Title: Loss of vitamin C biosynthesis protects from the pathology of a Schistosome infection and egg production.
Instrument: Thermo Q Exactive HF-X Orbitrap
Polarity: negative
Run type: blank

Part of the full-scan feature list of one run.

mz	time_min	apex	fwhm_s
243.124	1.30	5.6e6	6
193.052	1.30	5.3e6	5
201.113	1.30	4.4e6	7
195.066	1.30	4.4e6	6
208.098	1.30	4.0e6	6
497.167	1.30	3.8e6	5
241.108	1.30	3.7e6	9
183.103	1.30	3.4e6	9
194.045	1.30	2.6e6	3
201.077	1.30	2.6e6	5
211.098	1.30	2.4e6	7
225.113	1.30	2.3e6	10
191.108	1.30	2.3e6	11
167.071	1.30	2.3e6	6
257.176	1.30	2.1e6	7
135.045	1.32	3.1e8	8
129.092	1.32	1.1e8	5
101.061	1.32	5.2e7	5
171.103	1.32	4.4e7	5
242.176	1.32	2.8e7	3
185.082	1.32	2.1e7	5
157.087	1.32	1.2e7	5
185.118	1.32	1.2e7	6
145.087	1.32	1.1e7	5
127.076	1.32	8.8e6	6
141.092	1.32	8.7e6	6
187.098	1.32	8.6e6	6
99.009	1.32	8.4e6	5
199.098	1.32	7.1e6	6
151.076	1.32	6.3e6	6
113.061	1.32	5.8e6	11
116.080	1.32	4.9e6	3
163.076	1.32	4.9e6	7
173.082	1.32	4.9e6	5
215.093	1.32	4.8e6	5
149.061	1.32	4.8e6	6
131.071	1.32	4.4e6	3
203.129	1.32	3.8e6	5
159.103	1.32	3.7e6	5
153.056	1.32	3.0e6	6
554.346	1.32	2.8e6	3
582.378	1.32	2.5e6	5
283.119	1.32	2.3e6	7
189.113	1.32	2.3e6	3
153.092	1.32	2.2e6	8
224.166	1.32	2.0e6	5
97.066	1.32	1.9e6	11
101.061	1.33	4.1e7	6
119.035	1.33	8.4e6	5
129.056	1.35	1.3e7	6
131.035	1.35	5.4e6	11
135.016	1.35	2.1e6	10
99.009	1.37	8.2e6	12
117.056	1.41	5.4e6	7
101.061	1.43	1.9e7	5
135.045	1.45	1.3e8	16
119.035	1.47	1.0e7	9
101.061	1.52	1.2e7	6
157.123	1.56	7.1e6	8
256.236	1.58	2.5e7	6
101.061	1.58	1.1e7	6
119.035	1.60	1.1e7	22
117.056	1.60	6.4e6	24
87.045	1.60	6.0e6	13
156.991	1.60	2.8e6	32
101.061	1.64	1.0e7	6
89.024	1.67	2.5e6	128
87.045	1.73	7.3e6	8
101.061	1.77	9.7e6	11
256.236	1.79	2.2e7	8
87.045	1.83	7.2e6	6
94.981	1.87	1.8e7	7
135.945	1.87	6.5e6	3
119.035	1.87	4.7e6	7
128.035	1.87	2.9e6	14
108.996	1.90	7.2e6	10
166.054	1.90	7.2e6	10
270.102	1.90	2.4e6	54
339.200	1.92	5.0e6	56
172.958	1.92	4.0e6	19
114.936	1.94	3.6e6	7
337.236	1.94	2.5e6	36
255.233	1.98	1.8e8	23
94.981	1.98	2.0e7	8
117.056	1.98	5.9e6	31
76.970	1.98	2.9e6	19
166.054	2.00	5.2e6	13
157.123	2.02	5.1e6	17
351.221	2.05	3.3e6	48
94.981	2.07	1.4e7	5
114.936	2.09	6.7e6	9
155.002	2.11	1.4e7	48
135.945	2.11	1.1e7	16
205.160	2.11	5.9e6	19
101.061	2.13	9.0e6	16
141.017	2.17	1.0e7	60
121.032	2.19	2.7e6	6
114.936	2.23	1.0e7	8
87.045	2.23	6.8e6	14
116.934	2.23	3.9e6	14
